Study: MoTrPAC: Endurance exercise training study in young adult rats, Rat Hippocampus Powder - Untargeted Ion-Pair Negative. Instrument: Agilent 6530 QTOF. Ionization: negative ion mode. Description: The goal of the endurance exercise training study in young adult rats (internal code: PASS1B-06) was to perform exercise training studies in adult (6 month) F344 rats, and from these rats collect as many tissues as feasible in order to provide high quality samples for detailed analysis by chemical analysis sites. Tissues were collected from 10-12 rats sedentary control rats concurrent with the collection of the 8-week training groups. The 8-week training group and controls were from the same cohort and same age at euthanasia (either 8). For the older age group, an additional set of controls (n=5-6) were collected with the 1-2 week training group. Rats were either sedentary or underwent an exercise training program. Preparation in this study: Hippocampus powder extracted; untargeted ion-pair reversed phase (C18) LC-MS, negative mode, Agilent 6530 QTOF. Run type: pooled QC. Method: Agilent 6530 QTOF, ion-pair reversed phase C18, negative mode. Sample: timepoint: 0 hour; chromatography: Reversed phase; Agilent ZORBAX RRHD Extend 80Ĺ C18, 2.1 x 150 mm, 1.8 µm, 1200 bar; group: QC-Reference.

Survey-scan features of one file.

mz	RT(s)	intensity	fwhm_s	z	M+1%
564.980	445	1.3e3	19	-	-
664.961	445	1.3e3	16	-	-
513.989	445	1.1e3	15	-	-
786.976	445	1.1e3	9	-	-
614.995	445	1.1e3	19	-	-
792.994	445	1.0e3	15	-	-
576.933	445	9.5e2	11	-	-
744.987	445	8.9e2	10	-	-
751.001	445	8.7e2	10	-	-
638.972	446	1.4e3	24	-	-
762.964	446	1.1e3	22	-	-
551.031	446	1.0e3	16	-	-
574.967	446	9.9e2	8	-	-
450.991	446	9.0e2	15	-	-
131.945	447	1.6e3	27	-	-
305.023	447	1.5e3	8	-	-
686.978	447	1.1e3	10	-	-
526.970	449	1.2e3	17	-	-
128.950	449	1.2e3	18	-	-
724.943	449	1.2e3	29	-	-
708.951	449	9.2e2	11	-	-
103.004	450	2.4e3	7	-	-
507.001	450	2.0e3	8	-	-
548.991	450	1.9e3	7	-	-
510.975	450	1.5e3	5	-	-
1024.006	450	1.3e3	6	-	-
644.975	450	1.2e3	13	-	-
424.997	450	1.2e3	11	-	-
566.956	450	1.1e3	11	-	-
584.965	450	1.0e3	9	-	-
630.987	451	1.9e3	12	-	-
464.990	451	1.4e3	24	-	-
568.968	451	1.2e3	7	-	-
560.948	451	1.1e3	11	-	-
514.956	451	9.6e2	19	-	-
187.981	452	2.9e3	7	-	-
466.988	452	2.2e3	8	-	-
524.976	452	2.0e3	22	-	-
532.993	452	1.4e3	11	-	-
432.111	452	1.4e3	10	-	-
606.980	452	1.2e3	18	-	-
588.988	452	1.1e3	11	-	-
590.981	452	1.1e3	8	-	-
652.963	452	9.5e2	6	-	-
554.998	452	8.5e2	8	-	-
431.015	453	1.5e3	7	-	-
171.987	453	1.5e3	8	-	-
425.001	453	1.2e3	9	-	-
508.978	453	1.0e3	12	-	-
654.994	453	9.5e2	13	-	-
350.109	454	1.7e3	8	-	-
514.120	454	1.3e3	20	-	-
698.936	454	1.2e3	14	-	-
626.949	454	9.2e2	15	-	-
1038.928	455	8.9e2	23	-	-
214.181	456	2.4e3	20	-	-
554.149	456	1.4e3	16	-	-
572.990	456	1.2e3	27	-	-
499.987	456	9.8e2	19	-	-
536.176	457	2.2e3	13	-	-
593.019	457	1.6e3	17	-	-
578.166	457	1.6e3	13	-	-
429.015	457	1.4e3	6	-	-
497.005	457	1.3e3	17	-	-
614.985	457	1.1e3	5	-	-
684.937	457	1.0e3	9	-	-
752.975	457	8.7e2	4	-	-
742.170	457	8.5e2	10	-	-
460.190	458	1.4e3	17	-	-
378.187	459	1.7e3	17	-	-
374.993	459	1.7e3	19	-	-
540.970	459	1.6e3	15	-	-
564.978	459	1.5e3	9	-	-
1052.946	459	1.4e3	13	-	-
706.956	459	1.0e3	7	-	-
628.991	460	3.1e3	16	-	-
686.977	460	1.8e3	19	-	-
143.992	460	1.5e3	15	-	-
456.997	460	1.4e3	29	-	-
746.972	460	1.1e3	7	-	-
347.013	460	1.1e3	15	-	-
716.935	460	1.0e3	6	-	-
762.956	460	9.6e2	10	-	-
618.177	460	9.4e2	18	-	-
454.173	461	2.5e3	15	-	-
372.170	461	2.0e3	15	-	-
710.992	461	2.0e3	17	-	-
660.167	461	1.5e3	11	-	-
670.978	461	9.7e2	13	-	-
780.950	461	9.6e2	7	-	-
602.966	461	8.6e2	6	-	-
662.989	462	1.9e3	18	-	-
490.156	462	1.2e3	25	1	43
481.986	462	1.2e3	29	-	-
518.952	462	1.1e3	7	-	-
467.020	462	1.1e3	16	-	-
595.993	462	1.0e3	17	-	-
556.146	462	9.4e2	9	-	-
744.988	462	9.3e2	10	-	-
636.149	462	8.5e2	14	-	-
